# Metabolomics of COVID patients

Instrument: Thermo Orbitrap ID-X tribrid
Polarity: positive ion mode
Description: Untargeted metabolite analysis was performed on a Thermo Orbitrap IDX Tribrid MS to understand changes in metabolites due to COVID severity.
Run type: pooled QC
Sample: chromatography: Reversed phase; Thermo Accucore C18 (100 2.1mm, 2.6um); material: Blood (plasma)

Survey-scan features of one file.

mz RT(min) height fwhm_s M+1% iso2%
307.1517 11.55 1.8e5 13 - -
399.1988 11.55 1.8e5 17 - -
446.8009 11.56 1.5e6 6 48 -
253.1046 11.56 2.8e5 25 - -
283.1153 11.56 2.7e5 23 - -
205.0819 11.56 2.6e5 48 - -
114.0663 11.56 2.4e5 3 - -
317.1207 11.56 2.2e5 17 - -
259.6581 11.57 3.3e5 6 - -
295.1517 11.57 2.9e5 16 - -
455.7872 11.57 2.4e5 4 - -
478.3277 11.57 2.3e5 5 - -
244.0138 11.57 1.6e5 3 - -
120.1020 11.58 1.0e6 21 - -
523.3589 11.58 4.0e5 8 30 -
266.6390 11.58 1.7e5 7 - -
515.3131 11.58 1.6e5 6 - -
450.3576 11.59 1.3e6 6 30 -
439.3137 11.59 2.4e5 6 - -
327.1780 11.59 2.2e5 14 - -
178.0903 11.59 1.5e5 17 - -
391.2841 11.60 1.5e6 6 26 -
240.0995 11.60 2.2e5 9 - -
163.0389 11.60 1.5e5 16 - -
522.3554 11.61 1.8e6 7 - -
70.9806 11.61 1.7e6 3 - -
280.6549 11.61 9.3e5 6 33 -
546.3555 11.61 8.8e5 8 30 -
346.0093 11.62 9.8e5 62 17 -
292.6549 11.62 6.8e5 7 32 -
272.6661 11.62 3.2e5 6 - -
411.7696 11.62 1.8e5 8 - -
284.6661 11.63 1.7e5 8 - -
70.9806 11.64 1.6e6 7 - -
102.0093 11.64 9.4e5 15 - -
393.2974 11.64 2.0e5 8 - -
308.9938 11.64 1.8e5 19 - -
258.9948 11.66 6.0e5 10 13 -
119.0190 11.67 1.7e6 18 - -
291.0211 11.67 1.9e5 12 - -
